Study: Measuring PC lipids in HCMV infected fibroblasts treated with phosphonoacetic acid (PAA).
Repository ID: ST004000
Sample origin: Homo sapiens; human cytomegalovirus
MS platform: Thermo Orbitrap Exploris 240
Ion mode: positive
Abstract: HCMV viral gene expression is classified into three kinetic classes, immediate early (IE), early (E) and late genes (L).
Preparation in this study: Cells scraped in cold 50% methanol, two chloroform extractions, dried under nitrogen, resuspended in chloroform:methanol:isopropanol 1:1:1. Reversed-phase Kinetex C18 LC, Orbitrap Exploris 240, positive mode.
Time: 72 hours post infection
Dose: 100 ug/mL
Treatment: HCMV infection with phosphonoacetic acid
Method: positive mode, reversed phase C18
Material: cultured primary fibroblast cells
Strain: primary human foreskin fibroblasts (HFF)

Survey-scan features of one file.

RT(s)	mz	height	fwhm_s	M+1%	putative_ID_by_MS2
424	1488.0952	1.8e6	8	94
424	500.2766	1.2e6	7	-
425	732.5533	1.0e9	7	45
425	744.5535	1.6e7	12	47
425	1464.0992	1.4e7	7	103
425	717.5901	1.3e7	6	50
425	770.5091	6.0e6	7	54
425	762.5282	5.7e6	9	55	PS 34:1, C40H76NO10P [M+H]+
425	776.5911	5.5e6	7	50
425	812.5433	4.3e6	8	-
425	836.5437	4.0e6	10	45	PS 40:6, C46H78NO10P [M+H]+
425	932.6212	3.6e6	6	48	PI 40:4, C49H87O13P [M+NH4]+
425	794.5697	3.5e6	6	46	C45H80NO8P [M+H]+
425	786.5031	2.9e6	4	-	C43H74NNaO8P+
425	762.6012	2.0e6	5	-
425	839.5612	1.9e6	8	-
425	1438.0837	1.8e6	5	-
425	1440.0908	1.1e6	5	-
425	1259.7953	9.4e5	4	-
426	716.5223	5.9e7	6	50	C39H75NO8P+
426	754.5355	5.4e7	6	42
426	764.5221	3.5e7	5	43
426	720.5538	1.4e7	13	47
426	369.3516	7.3e6	7	31	C27H45+
426	738.5046	5.9e6	6	39	C39H74NNaO8P+
426	770.5693	5.4e6	18	56
426	890.5095	2.9e6	8	59
426	1448.0707	2.4e6	6	73
426	1476.5899	1.5e6	5	-
426	755.0375	1.5e6	6	-
426	937.5788	1.1e6	5	-
426	1496.0671	1.0e6	6	-
427	1285.8118	2.1e6	4	94
427	776.5446	1.9e6	10	57	C41H78NO10P [M+H]+
427	810.5261	1.5e6	6	-
428	740.5221	4.0e7	5	54
428	806.5692	1.8e7	10	59
428	1263.8296	1.2e7	5	79	C65H119N2O21+
428	814.5593	7.5e6	7	37
428	722.5120	6.0e6	6	56	C41H73NO7P+
428	762.5023	2.9e6	5	-
428	1514.1137	1.8e6	10	-
428	1472.0675	1.8e6	7	-
428	632.9207	1.5e6	5	-
428	1474.0787	1.3e6	3	107
428	1498.0831	1.1e6	7	-
428	800.5824	1.1e6	9	-
429	266.2842	1.2e7	5	16	C18H36N+
429	1490.1156	5.6e6	9	99
429	908.6216	5.4e6	6	56
429	838.5598	3.8e6	9	-
429	891.5925	1.9e6	10	-	C47H87O13P [M+H]+
429	802.6073	1.7e6	13	-
429	506.4930	1.6e6	5	-
429	631.5638	1.4e6	10	-	C41H75O4+
429	920.6220	1.3e6	5	84
429	632.5687	1.3e6	3	-
430	268.2997	2.5e6	4	-
430	797.5291	1.1e6	12	-
431	790.5369	4.8e6	5	58
431	1515.1177	1.3e6	10	-
433	758.5691	3.2e8	13	47	PC 34:2, C42H80NO8P [M+H]+
433	782.5693	7.6e7	11	49
433	780.5514	1.2e7	17	50	C42H80NO8P [M+Na]+
433	804.5506	3.1e6	14	44
433	1516.1307	3.0e6	10	93
433	796.5251	2.1e6	14	-
433	916.5259	1.2e6	12	-
433	820.5246	9.9e5	10	-
434	1524.1008	1.2e6	5	-
434	842.6266	8.7e5	9	67
435	766.5379	2.5e7	7	51	C43H77NO8P+
435	788.5190	2.9e6	7	57
435	536.1650	2.8e6	5	50
435	1540.1308	1.4e6	10	73
436	743.5416	2.8e6	11	-
436	690.5432	2.4e6	11	38	C38H77NO7P+
436	698.5123	1.1e6	7	-
437	832.5848	8.7e6	10	57	PC 40:7, C48H82NO8P [M+H]+
437	812.5422	4.1e6	14	52
437	674.5118	2.1e6	8	56
437	834.5237	9.5e5	11	52
438	790.5592	2.2e7	14	43
438	526.2924	1.6e6	9	34	LPE 22:6, C27H44NO7P [M+H]+
438	429.2400	1.3e6	19	29
438	1504.1313	9.0e5	5	77
440	746.5692	6.6e7	11	46
440	808.5848	5.4e7	11	52
440	731.6060	2.2e7	9	48	C41H84N2O6P+
440	502.2927	5.5e6	10	26
440	830.5669	2.0e6	11	56
440	749.5792	1.8e6	11	-
440	692.5587	5.9e6	11	41	C38H79NO7P+
440	840.5746	2.6e6	12	46
440	778.5356	2.4e6	5	40
440	753.5879	1.5e6	7	48	C41H83N2NaO6P+
440	254.2842	1.1e6	4	-
441	692.5225	1.1e6	7	52	C37H75NO8P+
442	748.5280	1.3e7	6	51
442	770.5097	2.6e6	6	40
